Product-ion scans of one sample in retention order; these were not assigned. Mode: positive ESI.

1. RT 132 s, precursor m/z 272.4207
strong (>30%): 128.987 131.001 150.938 158.996 167.020 174.903 177.013 177.964 182.934 216.944 229.941 230.925 248.935 250.945

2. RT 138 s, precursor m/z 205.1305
strong (>30%): 57.049 104.958 116.927 118.924 120.954 129.079 136.975 138.965 141.111 147.967 156.973 160.901 174.985 193.963

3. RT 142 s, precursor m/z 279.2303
strong (>30%): 116.932 134.941 152.953 162.930 179.778 180.951 185.905 191.941 214.878 219.924 230.929 236.959 239.934 266.949

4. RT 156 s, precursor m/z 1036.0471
strong (>30%): 115.037 943.992
medium (5-30%): 94.120 711.764 845.778 879.595 923.275 924.683 944.145 944.493 944.573 944.993 945.936 946.085

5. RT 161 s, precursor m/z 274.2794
strong (>30%): 124.087 134.943 140.919 164.927 168.930 172.951 185.904 196.896 198.942 212.914 216.944 228.922 234.956 248.953

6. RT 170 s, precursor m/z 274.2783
strong (>30%): 116.931 139.073 150.977 176.891 182.933 183.052 198.931 199.930 209.958 219.918 221.931 230.937 234.952 262.915

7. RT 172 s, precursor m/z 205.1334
strong (>30%): 100.950 104.064 115.969 120.954 122.971 133.977 143.963 146.957 156.971 166.928 174.952 174.983 178.944 191.940

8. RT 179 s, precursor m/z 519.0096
strong (>30%): 168.987 363.950 390.362 390.972 391.849 408.862 424.466 429.852 437.840 443.078 451.504 480.479 498.483 507.996

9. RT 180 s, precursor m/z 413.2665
strong (>30%): 170.010 265.019 292.915 304.836 315.897 318.853 332.864 334.857 334.929 338.872 341.245 342.242 360.248 395.179

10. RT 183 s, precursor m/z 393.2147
strong (>30%): 96.960 146.061 149.026 227.201 230.885 286.180 300.062 305.902 313.206 331.230 353.870 354.891 368.876 377.908

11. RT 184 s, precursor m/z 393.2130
strong (>30%): 393.209
medium (5-30%): 122.024 149.023 235.026 255.035 266.913 274.953 286.917 331.364 342.815 345.276 350.873 357.870 377.906

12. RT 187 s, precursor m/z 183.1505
strong (>30%): 91.054 97.967 106.964 115.966 120.951 124.974 142.983 152.951 155.981 156.968 164.970 170.963 172.971 174.975

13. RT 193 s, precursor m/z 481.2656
strong (>30%): 481.260
medium (5-30%): 219.173 307.003 338.389 358.363 364.899 368.360 383.815 393.165 401.817 410.326 433.836 450.675 470.838

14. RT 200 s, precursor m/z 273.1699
strong (>30%): 119.017 146.040 198.925 216.944 222.943 234.950 239.938 251.928 262.924
medium (5-30%): 165.916 195.909 195.951 228.227 252.927

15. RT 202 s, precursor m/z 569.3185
strong (>30%): 569.315
medium (5-30%): 129.066 185.111 264.097 339.858 353.350 405.855 446.867 457.929 460.807 494.799 508.753 542.020 553.808

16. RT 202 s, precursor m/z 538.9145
strong (>30%): 205.133 297.086 350.384 373.990 446.862 462.824 464.882 480.484 480.989 498.494 498.985 499.505 507.501 508.493

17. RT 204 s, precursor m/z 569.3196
strong (>30%): 328.200 357.859 366.858 368.918 394.907 414.394 427.164 441.794 457.308 485.307 508.789 527.802 548.844 552.747

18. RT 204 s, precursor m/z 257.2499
strong (>30%): 121.101 158.097 158.921 170.968 176.947 198.001 200.926 211.130 212.920 216.941 218.958 235.933 236.945 252.946

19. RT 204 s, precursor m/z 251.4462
strong (>30%): 164.052 168.920 176.038 198.928 200.944 207.905 210.938 211.969 216.941 234.947 235.947
medium (5-30%): 154.997 172.914 204.934

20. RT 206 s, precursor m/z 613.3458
strong (>30%): 613.340
medium (5-30%): 221.902 329.102 355.428 378.871 386.137 436.105 447.876 464.919 468.825 511.961 520.031 522.755 529.865

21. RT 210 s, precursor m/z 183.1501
strong (>30%): 88.961 97.963 97.992 107.084 115.968 120.941 124.973 134.937 138.953 142.984 148.942 156.970 163.957 174.981

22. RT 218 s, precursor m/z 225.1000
strong (>30%): 112.992 120.954 122.969 124.021 131.999 134.941 138.963 140.953 148.950 156.975 164.924 189.072 194.911 198.900

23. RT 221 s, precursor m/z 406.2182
strong (>30%): 221.133 225.099 232.936 284.846 300.283 312.809 323.930 346.905 350.869 351.022 354.886 359.373 403.203 406.218

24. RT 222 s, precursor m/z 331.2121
strong (>30%): 131.003 135.065 217.128 230.928 251.932 262.934 263.044 269.934 289.876 294.947 295.190 331.208
medium (5-30%): 224.022 229.112

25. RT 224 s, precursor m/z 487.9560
strong (>30%): 100.049 274.976 321.379 369.883 377.290 389.840 394.863 396.921 403.374 410.842 428.854 439.823 446.866 486.377

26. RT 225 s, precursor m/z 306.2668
strong (>30%): 123.167 146.119 168.174 188.091 189.972 212.922 234.947 242.959 244.228 245.885 246.225 264.938
medium (5-30%): 128.037 132.100

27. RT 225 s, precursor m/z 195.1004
strong (>30%): 97.993 110.971 120.953 133.990 134.940 138.949 140.960 150.972 152.970 156.962 174.981 179.927
medium (5-30%): 137.023 160.910

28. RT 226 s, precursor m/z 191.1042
strong (>30%): 104.946 106.979 116.931 132.942 134.944 138.951 152.954 166.027
medium (5-30%): 137.151 137.944 158.976 182.882
weak (<5%): 113.066

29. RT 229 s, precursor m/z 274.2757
strong (>30%): 78.973 106.087 134.940 168.213 179.912 198.929 214.918 222.946 229.917 234.952 235.948 244.960 257.266 274.273

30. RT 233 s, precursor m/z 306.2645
strong (>30%): 132.100 156.177 182.190 200.196 212.885 227.876 244.224 245.224 306.264
medium (5-30%): 102.091 252.921 254.876 259.126 288.258

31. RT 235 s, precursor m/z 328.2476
strong (>30%): 240.929 254.883 263.877 328.243
medium (5-30%): 99.081 134.975 137.070 167.100 202.925 262.925 263.911 265.097 295.929 298.693

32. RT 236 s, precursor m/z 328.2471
strong (>30%): 139.115 160.981 180.077 193.058 205.954 222.929 230.946 232.988 236.902 244.916 258.938 263.913 316.379 328.247

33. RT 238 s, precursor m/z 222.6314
strong (>30%): 97.019 104.960 120.952 134.942 138.960 139.033 141.049 142.056 145.023 162.941 164.001 174.989 184.964 200.984

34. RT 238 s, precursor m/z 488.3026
strong (>30%): 136.010 185.821 290.209 299.051 316.860 322.061 340.086 358.842 414.957 428.861 430.851 441.498 464.864 470.282

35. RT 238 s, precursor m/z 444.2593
strong (>30%): 103.058 120.086 141.050 185.036 186.105 221.106 246.956 253.880 263.874 342.363 343.380 358.217 360.377 368.835

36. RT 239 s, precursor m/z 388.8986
strong (>30%): 83.948 139.059 224.008 268.185 277.121 292.900 295.176 306.885 312.879 317.104 318.900 337.881 339.030 344.870

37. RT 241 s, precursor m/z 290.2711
strong (>30%): 109.065 135.028 170.964 198.927 228.231 242.919 261.910 261.932 269.914
medium (5-30%): 88.078 213.024 214.918 260.907 274.222

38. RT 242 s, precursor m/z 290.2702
strong (>30%): 98.976 106.082 147.082 176.891 180.946 185.068 210.097 224.908 228.230 230.931 232.964 234.097 234.956 249.194

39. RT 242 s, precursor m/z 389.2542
strong (>30%): 131.001 149.023 212.920 261.871 265.913 276.900 313.192 336.391 342.360 359.249 370.877 384.869 386.873 387.237

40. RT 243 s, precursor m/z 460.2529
strong (>30%): 102.056 141.051 151.121 155.061 181.042 183.082 256.894 281.923 292.912 327.920 337.885 352.854 370.880 414.285

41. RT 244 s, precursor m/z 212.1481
strong (>30%): 97.885 106.964 110.070 126.973 133.978 142.984 163.965 192.981
medium (5-30%): 116.931 122.951 135.973 137.947 168.943 168.969

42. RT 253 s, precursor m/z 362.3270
strong (>30%): 132.100 146.119 178.094 221.934 241.983 278.932 288.888 290.906 300.287 300.927 301.294 313.896 321.943 362.323

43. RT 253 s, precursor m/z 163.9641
strong (>30%): 63.033 88.952 97.959 110.060 116.933 124.074 131.903 145.068 163.962
medium (5-30%): 104.940 133.972

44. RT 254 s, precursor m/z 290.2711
strong (>30%): 102.091 146.117 152.005 179.003 188.979 199.930 200.952 202.212 214.921 220.922 228.231 230.934 261.038 269.917

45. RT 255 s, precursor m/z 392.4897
strong (>30%): 230.015 231.015 232.013
medium (5-30%): 150.049 250.985 277.893 281.885 292.925 318.018 321.938 323.946 348.900 374.929 390.360

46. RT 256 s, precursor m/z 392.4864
strong (>30%): 230.018 231.013 232.015 254.124 262.161 288.925 311.957 323.948 336.868 349.904 354.886 355.031 360.376 372.934

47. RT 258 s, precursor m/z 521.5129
strong (>30%): 301.076 336.971 342.076 355.016 386.924 408.158 424.471 442.961 451.495 498.485 502.207 507.498
medium (5-30%): 426.239 444.251

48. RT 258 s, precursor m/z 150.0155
strong (>30%): 100.952 124.513 134.943 143.985

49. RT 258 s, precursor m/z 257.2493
strong (>30%): 117.071 125.099 160.908 188.995 194.906 200.922 201.938 210.927 216.930 217.923 234.943 236.945 252.950 254.959

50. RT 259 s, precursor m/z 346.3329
strong (>30%): 104.932 215.884 224.931 225.045 230.139 244.123 277.784 284.294 285.305 286.301 317.912 328.322 331.984 346.332

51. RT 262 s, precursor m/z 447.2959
strong (>30%): 447.290
medium (5-30%): 107.992 131.085 135.065 223.148 250.937 290.849 344.313 346.338 349.860 353.871 359.238 413.342 431.314

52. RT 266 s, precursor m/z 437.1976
strong (>30%): 120.001 129.066 151.075 220.039 233.015 268.221 273.136 303.126 328.316 349.127 354.893 374.891 390.850 404.186

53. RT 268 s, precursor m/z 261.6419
strong (>30%): 92.091 97.991 106.090 107.080 133.976 134.071 142.960 143.994 149.021 162.008 214.938 231.142 236.945 246.150

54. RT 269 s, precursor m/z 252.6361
strong (>30%): 82.989 149.013 163.968 216.941 234.951 236.945
medium (5-30%): 111.020 130.918 130.999 158.928 170.013 218.152 228.952 231.061

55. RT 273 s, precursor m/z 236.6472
strong (>30%): 141.047 185.036
medium (5-30%): 95.058 95.085 109.100 112.024 124.988 128.039 131.005 170.955 184.972 186.105 230.092 234.951

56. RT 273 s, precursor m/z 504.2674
strong (>30%): 187.985 230.158 265.161 309.255 330.905 332.397 338.382 353.874 380.868 382.858 392.842 398.305 418.868 428.958

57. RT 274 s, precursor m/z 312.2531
strong (>30%): 96.995 132.041 172.951 230.094 232.081 234.901 234.950 236.948 242.918 254.191 260.918 277.895 294.916 295.939

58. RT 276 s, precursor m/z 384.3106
strong (>30%): 123.105 150.103 245.094 255.843 268.922 278.856 300.152 307.219 310.884 311.877 324.966 332.230 337.855 353.197

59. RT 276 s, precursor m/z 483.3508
strong (>30%): 137.077 161.133 258.864 323.157 337.249 338.254 412.285
medium (5-30%): 156.066 171.065 211.147 241.164 296.254 320.392 413.301

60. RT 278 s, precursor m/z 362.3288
strong (>30%): 256.261 300.289
medium (5-30%): 132.103 146.115 152.958 206.120 239.983 257.273 284.880 289.068 290.900 306.892 308.902 362.324

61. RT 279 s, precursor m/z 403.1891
strong (>30%): 120.088 184.073 218.182 260.104 260.923 270.981 290.914 300.283 320.923 322.900 341.180 346.664 367.861 400.302

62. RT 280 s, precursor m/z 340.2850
strong (>30%): 271.921 273.100 340.282
medium (5-30%): 143.051 204.106 217.885 248.167 253.146 274.911 278.922 281.109 282.110 287.902 309.913

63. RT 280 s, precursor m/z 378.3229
strong (>30%): 207.218 272.258 316.285 378.319
medium (5-30%): 132.105 156.153 210.212 228.135 243.154 281.115 317.335 329.885 333.228 346.883

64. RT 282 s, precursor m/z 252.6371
strong (>30%): 234.950
medium (5-30%): 113.991 158.934 160.029 160.049 193.910 193.999 198.931 216.941 217.111 223.151 232.205 235.737 236.951

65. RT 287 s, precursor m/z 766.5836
strong (>30%): 184.073
medium (5-30%): 106.047 149.164 185.075 204.080 318.874 542.785 585.752 624.726 664.324 695.151 700.589 723.067 764.434

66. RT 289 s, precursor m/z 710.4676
strong (>30%): 437.192 438.197
medium (5-30%): 184.062 296.252 388.345 421.228 426.872 435.529 437.260 439.902 440.232 492.842 557.447 590.571

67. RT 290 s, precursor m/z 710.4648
strong (>30%): 437.191
medium (5-30%): 137.042 184.073 213.041 296.257 363.051 421.130 455.213 499.772 536.870 550.710 598.783 630.940 708.334

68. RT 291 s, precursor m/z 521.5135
strong (>30%): 177.113 296.249 386.474 395.468 418.379 424.455 426.153 433.004 442.484 444.113 451.498 469.803 498.496 507.499

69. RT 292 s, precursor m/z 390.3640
strong (>30%): 117.021 125.995 183.200 207.940 224.907 252.864 276.896 284.296 286.880 310.904 328.315 329.322 330.890 368.891

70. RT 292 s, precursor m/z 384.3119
strong (>30%): 69.881 106.911 187.857 212.249 247.131 251.111 252.102 254.876 263.118 274.930 296.195 311.374 331.211 346.867

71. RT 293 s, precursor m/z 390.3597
strong (>30%): 135.003 149.023 218.114 240.269 266.328 276.089 284.290 286.873 291.942 301.905 302.303 328.322 356.886 390.357

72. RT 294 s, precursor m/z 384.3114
strong (>30%): 384.307
medium (5-30%): 116.059 145.099 175.940 201.082 205.010 212.916 221.020 251.909 255.915 278.128 290.906 340.268 360.882

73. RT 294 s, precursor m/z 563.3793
strong (>30%): 563.378
medium (5-30%): 183.062 192.981 202.070 321.846 326.897 340.279 342.672 370.873 386.333 411.249 430.788 438.747 441.488

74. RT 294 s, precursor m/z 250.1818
strong (>30%): 91.060 109.061 112.032 141.038 185.929 186.059 188.984 198.928 200.947 208.936 216.938 230.961 234.950 234.989

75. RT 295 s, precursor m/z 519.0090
strong (>30%): 102.057 295.200 318.178 368.876 395.477 428.962 438.826 442.483 451.465 451.501 480.488 489.474 498.499 507.497

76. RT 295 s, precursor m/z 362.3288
strong (>30%): 256.261 300.289 301.293 362.324
medium (5-30%): 102.090 132.102 146.116 201.909 212.235 220.089 257.267 276.327 288.939 290.900

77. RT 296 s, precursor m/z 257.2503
strong (>30%): 107.088 139.073 158.921 174.983 191.971 200.921 212.916 217.926 223.936 229.081 234.948 236.941 252.956 254.955

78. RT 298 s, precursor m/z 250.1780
strong (>30%): 116.933 123.079 125.004 135.989 141.821 156.974 171.072 187.918 194.986 198.914 198.953 216.940 234.952 246.078

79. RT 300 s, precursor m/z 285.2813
strong (>30%): 106.086 161.014 168.933 174.981 183.073 196.921 198.930 216.939 217.943 235.078 244.253 261.916 267.911 270.276

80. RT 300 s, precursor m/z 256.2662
strong (>30%): 107.086 124.973 127.056 135.082 150.174 165.113 168.935 193.193 198.915 216.933 217.935 234.961 236.944 239.936

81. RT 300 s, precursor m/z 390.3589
strong (>30%): 287.151 305.151 328.318 390.358
medium (5-30%): 74.936 146.115 149.025 175.023 240.266 328.384 329.329 359.863 364.895 378.016

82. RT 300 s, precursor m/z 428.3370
strong (>30%): 124.999 250.938 428.340
medium (5-30%): 121.105 160.021 185.016 219.951 228.083 247.106 285.111 291.113 295.063 309.902 326.147

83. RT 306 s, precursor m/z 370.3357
strong (>30%): 352.321
medium (5-30%): 110.058 110.976 111.082 119.083 140.071 159.114 256.887 304.145 305.920 336.748 353.327 354.345 368.307

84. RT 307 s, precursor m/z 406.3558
strong (>30%): 256.260 300.287 301.293 344.315
medium (5-30%): 82.103 198.229 209.059 225.913 232.920 240.895 244.098 298.242 341.689 367.258

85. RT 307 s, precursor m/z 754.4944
strong (>30%): 340.281 341.282
medium (5-30%): 88.882 125.001 227.054 296.020 340.125 411.213 437.185 438.207 546.739 603.331 614.822 670.490

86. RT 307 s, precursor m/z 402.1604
strong (>30%): 175.044 227.030 243.005 256.267 267.914 300.288 317.054 341.248 352.868 382.378
medium (5-30%): 263.144 314.213 355.218 367.014

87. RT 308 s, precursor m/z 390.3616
strong (>30%): 284.293 328.321
medium (5-30%): 102.099 119.141 132.102 136.995 236.067 266.192 280.262 285.297 292.911 301.098 305.096 364.860

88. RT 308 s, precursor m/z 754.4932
strong (>30%): 340.283
medium (5-30%): 341.286 437.194 438.202 544.774
weak (<5%): 184.070 234.246 300.879 347.801 392.845 439.221 536.159 603.400 644.198

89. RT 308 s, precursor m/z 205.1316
strong (>30%): 104.958 119.959 138.963 140.976 148.017 151.040 159.923 162.093 174.984 186.939
medium (5-30%): 97.993 120.952 168.922 168.956

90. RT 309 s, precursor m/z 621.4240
strong (>30%): 339.014 340.283 342.252 363.858 478.834 512.794 601.237 619.393
medium (5-30%): 249.104 305.169 340.378 419.861 458.827 530.029

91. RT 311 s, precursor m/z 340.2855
strong (>30%): 340.281
medium (5-30%): 65.026 104.106 109.102 121.090 145.096 198.969 204.870 214.122 238.883 255.912 259.895 296.243 331.215

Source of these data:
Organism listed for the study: Bryozoan and Tunicates
Mass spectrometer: maXis
Study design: Extracts of bryozoan and tunicate invertebrates from a reef were profiled by UPLC-MS/MS for molecular networking.
Preparation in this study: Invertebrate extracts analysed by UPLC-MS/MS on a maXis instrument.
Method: UPLC-MS/MS, maXis
Material: invertebrate extract (bryozoan or tunicate)
Project: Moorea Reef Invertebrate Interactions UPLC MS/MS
